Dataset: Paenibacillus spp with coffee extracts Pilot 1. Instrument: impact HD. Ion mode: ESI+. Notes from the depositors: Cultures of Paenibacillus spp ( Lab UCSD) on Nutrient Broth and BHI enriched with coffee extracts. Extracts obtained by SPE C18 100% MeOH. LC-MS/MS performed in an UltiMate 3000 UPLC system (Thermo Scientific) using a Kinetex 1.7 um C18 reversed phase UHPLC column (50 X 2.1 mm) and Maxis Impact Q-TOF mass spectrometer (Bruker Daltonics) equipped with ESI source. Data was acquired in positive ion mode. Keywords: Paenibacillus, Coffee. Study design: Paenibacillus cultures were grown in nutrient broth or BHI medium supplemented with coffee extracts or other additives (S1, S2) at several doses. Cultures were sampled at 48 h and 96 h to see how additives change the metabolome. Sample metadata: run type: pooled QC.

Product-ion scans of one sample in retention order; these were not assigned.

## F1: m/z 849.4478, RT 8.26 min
685.437	999
686.440	420
687.443	108
104.955	48
186.970	28

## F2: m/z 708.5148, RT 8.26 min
607.392	999
551.327	947
495.261	943
663.455	565
552.331	508
608.393	445
496.263	369
664.459	328
439.199	203
553.336	89
497.266	82
609.398	79
440.204	70
665.463	68
383.130	50
186.975	37
104.954	34
254.963	22

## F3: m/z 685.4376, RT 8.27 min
685.437	999

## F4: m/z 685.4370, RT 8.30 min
685.437	999

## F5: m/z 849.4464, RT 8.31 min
685.437	999
686.441	507
687.443	111
186.969	42
104.955	27

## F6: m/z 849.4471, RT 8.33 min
685.437	999
686.441	439
687.443	111
104.955	45
186.970	30

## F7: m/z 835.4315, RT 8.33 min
685.437	999
686.441	519
687.444	110

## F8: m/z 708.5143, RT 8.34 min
551.325	999
495.262	997
607.390	899
663.454	555
552.328	535
664.458	342
496.266	341
608.392	304
439.201	176
440.199	82
609.394	73
497.271	70
665.462	63
553.330	43
186.968	39
495.213	28
383.130	20

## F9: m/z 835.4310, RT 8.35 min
685.438	999
686.441	498
687.443	109
703.451	23
175.007	22

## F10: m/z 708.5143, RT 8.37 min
551.328	999
607.390	852
495.262	825
663.453	527
608.393	402
552.329	383
664.459	262
496.268	256
439.196	146
609.401	77
553.342	69
497.270	68
440.199	60
665.464	50
383.126	28

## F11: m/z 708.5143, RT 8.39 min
551.326	999
495.262	947
607.390	857
663.454	542
608.393	383
496.263	337
664.458	320
552.329	273
439.196	172
553.335	95
440.202	85
497.269	82
665.457	67
609.396	54
186.968	28
228.960	27
104.955	22

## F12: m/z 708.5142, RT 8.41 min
551.325	999
495.263	998
607.390	897
663.454	509
552.329	411
608.393	379
439.195	341
496.266	314
664.460	289
609.402	103
553.331	100
497.272	75
665.463	48
186.971	46
440.199	34
228.961	30
104.954	28
441.200	27
498.277	26
495.166	26
64.934	26

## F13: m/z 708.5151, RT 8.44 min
495.262	999
551.328	850
607.391	736
663.457	536
552.329	332
664.460	310
496.264	300
608.395	293
439.197	199
665.463	81
497.269	78
609.395	64
440.199	59
553.334	54
104.955	37
186.969	35
383.130	30

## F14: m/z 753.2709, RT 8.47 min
685.438	999
753.268	965
686.443	590
687.443	115
88.072	64
467.301	28
554.366	26
473.974	26
670.463	24
641.437	22
496.326	21
438.278	21
583.391	21

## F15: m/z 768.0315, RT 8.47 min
685.439	999
768.032	423
686.442	396
687.444	91
753.270	85
753.520	70
753.771	49
102.090	43
753.019	43
764.527	41
764.777	33
764.277	30
754.022	25

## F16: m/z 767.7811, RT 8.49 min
767.780	999
685.438	913
686.440	443
753.268	167
753.518	156
687.444	130
764.528	112
753.019	111
764.277	110
102.090	82
764.778	71
753.767	69
765.027	57
754.021	38
764.026	35
525.348	30
670.455	28
612.412	24
467.298	23
765.282	20
409.259	20
525.847	20

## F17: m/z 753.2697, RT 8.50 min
753.270	999
685.438	449
686.440	231
88.072	52
687.445	34
467.300	27
435.280	21
641.440	21
525.352	20
583.895	20
409.261	19
473.975	19
750.705	18
612.412	18
512.677	17
493.327	16
415.932	16
496.328	16
699.976	16
612.910	16
750.503	15
380.232	15

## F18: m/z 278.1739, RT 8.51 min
191.061	999
205.078	646
218.087	594
117.035	557
233.112	550
105.032	437
179.059	437
91.014	412
203.063	305
155.056	282
204.068	240
178.050	231
115.018	220
192.068	218
278.172	168
71.938	142
129.036	142
193.077	137
217.077	85
141.039	82
219.090	82
103.017	78

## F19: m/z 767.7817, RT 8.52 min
767.781	999
685.439	633
686.441	277
753.273	175
753.522	161
764.529	114
764.777	106
764.277	93
753.018	86
753.770	85
687.443	71
102.091	44
754.026	38
765.026	37
699.980	26
525.351	24
496.324	22
764.028	21
467.300	21
583.395	20
765.288	19
415.933	18

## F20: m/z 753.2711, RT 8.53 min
753.271	999
685.437	307
686.442	197
88.072	39
687.447	34
612.416	25
525.345	24
438.281	23
473.977	23
409.260	22
751.110	22
435.283	20
496.326	19
641.438	18
380.238	18
454.963	18
554.374	18
415.932	17
641.937	17
519.258	15
612.911	14
186.972	13

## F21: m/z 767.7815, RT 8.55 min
767.781	999
685.437	460
686.440	186
753.270	158
753.522	144
764.526	106
764.279	93
753.772	90
753.019	87
764.776	61
687.443	50
765.028	42
102.090	35
473.975	27
467.303	27
754.019	25
764.023	24
670.464	21
496.323	20
612.416	19
415.936	19
765.718	19

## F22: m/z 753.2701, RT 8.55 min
753.271	999
685.437	271
686.441	123
687.448	41
409.261	31
435.279	28
88.072	27
438.281	24
438.779	22
525.354	21
612.414	21
467.305	20
583.893	18
641.427	18
583.394	18
493.326	18
670.453	18
699.477	17
729.006	17
496.828	16
380.233	16
496.322	16

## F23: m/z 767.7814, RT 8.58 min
767.781	999
685.438	393
686.441	188
753.521	131
753.272	123
764.527	97
753.019	75
764.275	75
753.774	70
764.780	65
687.445	41
754.021	36
102.091	35
765.034	33
764.028	24
612.414	23
554.368	22
583.391	20
532.354	19
512.673	19
765.525	19
525.349	18

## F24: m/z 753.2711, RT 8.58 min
753.270	999
685.437	311
686.442	126
699.480	40
687.444	36
496.327	30
641.432	28
737.509	26
88.071	25
583.391	24
612.918	24
670.961	24
583.892	23
438.286	22
380.237	21
750.696	21
454.964	20
554.867	20
612.416	19
738.757	19
670.466	19
409.259	18

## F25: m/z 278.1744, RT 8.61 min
191.061	999
218.089	753
105.033	646
117.035	616
205.078	590
91.014	519
233.113	489
179.058	413
155.059	410
278.172	312
203.061	256
192.069	252
204.069	223
178.053	221
129.038	189
115.018	175
193.075	137
190.052	93
234.113	86
141.041	80
71.939	70
156.061	70

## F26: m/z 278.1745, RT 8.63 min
191.061	999
218.088	661
117.035	635
233.112	616
205.077	564
105.033	478
155.057	413
192.069	339
179.058	335
129.037	325
91.014	324
178.051	290
278.173	278
204.070	229
203.064	185
193.076	165
115.019	142
219.090	99
217.079	83
71.938	74
103.018	64
156.061	56

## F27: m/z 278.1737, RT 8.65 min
191.061	999
218.088	633
105.032	579
233.111	538
117.035	528
203.062	498
205.078	436
155.055	404
179.060	397
91.014	343
204.070	257
278.174	230
192.064	229
193.077	209
129.036	188
217.079	182
178.049	152
84.041	139
115.020	125
141.039	96
190.055	74
118.038	67

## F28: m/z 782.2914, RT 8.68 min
782.291	999
779.038	699
778.788	447
767.780	437
768.031	346
779.288	314
767.530	260
779.541	246
768.281	213
778.536	196
768.536	88
764.531	75
764.280	67
764.027	67
764.775	61
409.262	47
612.410	44
753.274	44
779.781	42
438.281	42
753.524	42
768.791	36

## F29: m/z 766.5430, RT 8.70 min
685.438	999
764.526	420
764.277	403
686.441	360
753.521	310
753.270	278
764.026	245
764.776	222
753.772	215
765.025	166
753.019	160
102.090	147
525.349	125
687.444	108
409.259	87
496.324	84
438.282	66
612.412	65
699.985	62
754.024	57
583.397	56
670.451	56

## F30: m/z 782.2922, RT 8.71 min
782.291	999
779.038	693
778.788	511
779.289	433
768.031	396
767.783	378
767.531	313
768.279	229
779.541	222
778.531	193
768.530	111
779.792	97
753.271	93
764.280	91
438.279	54
780.042	48
764.526	46
409.260	40
768.780	40
753.532	39
473.974	36
764.027	34

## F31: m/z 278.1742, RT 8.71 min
191.060	999
117.035	814
233.111	710
91.015	689
218.087	598
105.033	559
205.077	552
203.062	472
155.057	409
178.051	402
179.058	356
278.175	339
204.070	338
129.037	226
192.067	208
115.020	200
193.077	159
128.029	130
84.039	122
206.079	115
217.079	101
190.054	91

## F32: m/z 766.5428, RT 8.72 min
685.440	999
764.279	378
764.531	371
686.443	355
753.522	286
753.269	269
764.031	241
764.779	235
753.021	191
753.769	176
765.028	159
102.090	149
754.028	111
435.278	96
493.327	94
687.444	90
612.416	85
438.285	84
513.004	71
612.918	65
670.960	64
728.506	62

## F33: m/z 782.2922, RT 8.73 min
782.292	999
779.038	577
778.790	507
767.780	427
768.031	389
779.293	335
767.529	271
778.537	262
768.284	199
779.542	195
768.538	135
779.790	95
753.520	67
764.279	46
753.267	39
764.776	38
583.405	35
753.773	29
780.047	29
116.107	28
99.044	26
186.970	26

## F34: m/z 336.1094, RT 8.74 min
336.109	999
104.955	269
186.972	70
176.042	58
308.081	55

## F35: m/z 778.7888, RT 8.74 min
778.790	999
767.782	133
767.525	114
764.269	89
496.330	78
467.305	75
777.123	72
612.409	71
583.392	69
525.352	68
409.263	68
764.522	66
728.501	64
116.107	62
380.241	62
641.433	60
435.275	56
768.027	53
186.970	52
351.215	52
389.246	51
493.326	49

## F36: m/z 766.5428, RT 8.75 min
685.439	999
686.440	411
764.530	391
764.276	355
753.274	296
764.029	251
753.518	239
753.019	239
764.777	224
753.771	167
765.028	153
102.090	144
687.446	126
467.306	95
641.440	89
554.375	87
474.314	81
409.259	80
496.324	77
438.281	77
612.914	72
583.386	71

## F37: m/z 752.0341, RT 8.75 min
685.437	999
686.444	656
88.072	289
409.260	258
467.303	238
438.282	237
583.390	225
525.349	218
670.465	211
380.238	181
641.433	177
699.480	165
670.956	163
415.933	147
749.523	146
496.327	143
554.373	127
435.281	127
728.500	124
342.206	118
612.412	118
641.939	117

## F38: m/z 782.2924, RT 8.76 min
782.294	999
779.041	633
778.789	436
768.031	432
767.783	402
779.292	387
767.529	303
778.539	226
779.542	221
768.286	220
768.535	96
753.275	95
779.790	92
764.279	77
780.043	65
764.781	59
768.786	54
474.307	46
554.373	45
496.328	45
493.325	45
670.956	41

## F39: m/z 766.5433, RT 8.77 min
685.440	999
764.278	506
686.441	454
753.271	386
764.527	346
764.026	305
753.021	260
764.779	255
753.523	226
753.774	168
102.091	161
765.030	133
687.444	117
380.238	116
583.393	115
438.283	105
525.347	101
583.895	100
754.015	90
612.406	85
496.324	81
435.280	80

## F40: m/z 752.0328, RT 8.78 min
685.438	999
686.444	405
88.072	230
612.414	170
493.331	154
409.261	145
583.889	138
496.330	136
380.237	133
525.850	125
554.367	121
474.311	117
493.993	111
473.976	110
415.934	103
467.306	103
447.287	102
525.352	101
532.020	99
493.659	98
396.917	95
687.443	91

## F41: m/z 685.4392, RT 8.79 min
685.439	999

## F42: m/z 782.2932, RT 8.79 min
782.292	999
779.040	560
767.782	502
778.791	382
779.287	316
768.033	278
768.283	236
767.529	230
778.538	217
779.542	215
768.533	63
764.526	60
753.521	58
764.279	53
779.789	53
768.791	52
753.270	41
438.788	38
525.354	36
583.395	33
455.304	31
513.009	29

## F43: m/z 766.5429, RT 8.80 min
685.439	999
764.277	545
764.529	493
686.440	393
764.028	365
753.271	304
753.522	290
753.021	217
764.777	187
765.027	180
753.772	166
438.277	119
754.018	107
474.310	101
496.325	100
583.394	99
525.349	97
687.448	93
102.090	90
409.261	88
612.419	87
447.287	82

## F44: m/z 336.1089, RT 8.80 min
336.109	999
104.956	228
308.073	95
186.970	61
172.957	54
176.041	42

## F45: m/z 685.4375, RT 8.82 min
685.437	999

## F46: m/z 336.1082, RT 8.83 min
336.109	999
104.954	281
308.075	116
186.970	112

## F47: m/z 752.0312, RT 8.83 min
685.435	999
686.444	551
380.234	206
493.324	204
612.414	201
496.327	192
467.804	179
584.392	173
88.071	161
438.282	158
525.342	157
415.931	151
554.874	148
351.715	147
670.457	141
641.939	140
371.227	138
583.389	135
612.912	134
467.302	128
532.013	127
447.287	125

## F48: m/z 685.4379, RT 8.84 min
685.437	999

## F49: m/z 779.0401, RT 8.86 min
779.035	999
767.529	145
767.780	143
554.868	120
409.263	116
768.027	116
467.301	94
670.948	89
612.410	89
525.349	84
380.237	83
583.391	81
554.365	77
775.287	76
753.261	74
438.283	71
473.975	70
768.284	70
415.932	69
493.323	69
435.277	68
670.456	68

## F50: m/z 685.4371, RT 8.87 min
685.437	999

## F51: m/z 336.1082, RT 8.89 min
336.108	999
104.955	250
308.076	68
176.039	45
186.970	45

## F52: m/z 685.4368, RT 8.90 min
685.436	999
519.256	6

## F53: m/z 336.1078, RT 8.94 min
336.108	999
104.956	322
90.936	97
172.952	71
308.077	56
184.958	41
175.009	40

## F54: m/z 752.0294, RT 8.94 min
685.436	999
686.440	540
409.257	192
525.347	165
583.389	157
554.373	155
380.232	149
467.303	145
699.476	145
447.287	144
737.509	126
496.826	115
88.072	112
273.168	110
473.969	107
641.934	107
438.272	99
496.325	98
641.439	97
687.447	97
438.782	95
532.687	92

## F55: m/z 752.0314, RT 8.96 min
685.437	999
686.442	402
699.472	167
467.300	146
525.345	131
583.386	125
88.072	122
496.330	114
438.780	110
728.498	108
493.328	107
728.996	99
612.409	97
409.260	96
554.369	95
512.674	86
687.439	86
396.919	84
749.507	83
175.106	82
107.931	81
467.801	81

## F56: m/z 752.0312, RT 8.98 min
685.440	999
686.445	480
750.510	240
88.071	223
670.957	193
438.277	180
513.004	164
554.371	163
670.458	160
409.258	150
454.959	147
467.804	144
641.443	143
473.973	139
612.425	139
380.239	135
415.926	132
612.920	126
351.211	124
687.443	124
554.874	123
467.308	122

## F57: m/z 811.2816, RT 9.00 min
767.780	999
768.030	677
768.283	485
767.533	395
768.533	322
753.520	135
793.544	126
768.784	124
753.268	121
793.294	88
753.771	83
807.799	82
764.275	71
808.314	70
764.521	69
808.062	66
782.802	66
793.802	63
807.558	60
782.290	57
782.547	56
808.564	54

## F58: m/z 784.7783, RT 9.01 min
782.291	999
782.542	906
782.040	643
782.794	618
767.781	515
768.030	410
783.044	299
768.285	284
767.530	274
768.534	161
753.517	80
781.783	69
753.266	62
768.785	55
781.539	42
769.032	35
764.528	32
753.021	29
753.768	21

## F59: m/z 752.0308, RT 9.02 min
685.437	999
686.439	445
467.302	174
496.323	166
525.348	151
186.100	137
409.263	126
435.279	121
415.932	119
687.449	118
554.362	113
750.505	110
641.443	108
512.668	102
583.886	98
215.124	95
583.386	95
438.282	90
612.421	86
88.072	81
380.242	77
447.281	76

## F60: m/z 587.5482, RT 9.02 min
587.548	999
519.256	283
520.260	139
585.532	108
186.971	58
176.038	49
104.955	30
585.451	28
254.961	23
64.932	22
184.859	20
258.049	19
579.934	19
175.007	19

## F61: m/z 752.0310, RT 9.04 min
685.440	999
686.442	423
641.438	150
496.326	142
750.503	138
88.072	136
519.258	117
435.278	112
438.282	112
454.967	112
467.308	97
612.406	95
474.309	84
389.242	84
380.234	79
416.263	77
525.346	77
612.915	77
687.449	76
737.507	74
551.366	73
583.387	72

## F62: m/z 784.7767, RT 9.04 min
782.541	999
782.292	951
782.794	608
782.038	571
767.780	528
768.032	404
767.529	352
783.043	283
768.280	273
768.530	163
768.784	83
753.525	66
753.273	63
781.784	55
753.019	42
764.275	41
753.767	39
769.037	36
781.533	33
764.521	31
782.697	25
764.022	25

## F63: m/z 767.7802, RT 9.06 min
767.780	999
685.438	158
753.269	128
753.520	119
753.769	79
686.443	76
753.021	67
764.278	66
764.529	53
764.779	40
754.022	24
765.026	21
438.278	19
583.391	19
409.259	18
687.451	18
435.278	18
612.410	16
467.299	15
496.327	15
474.309	15
512.671	14
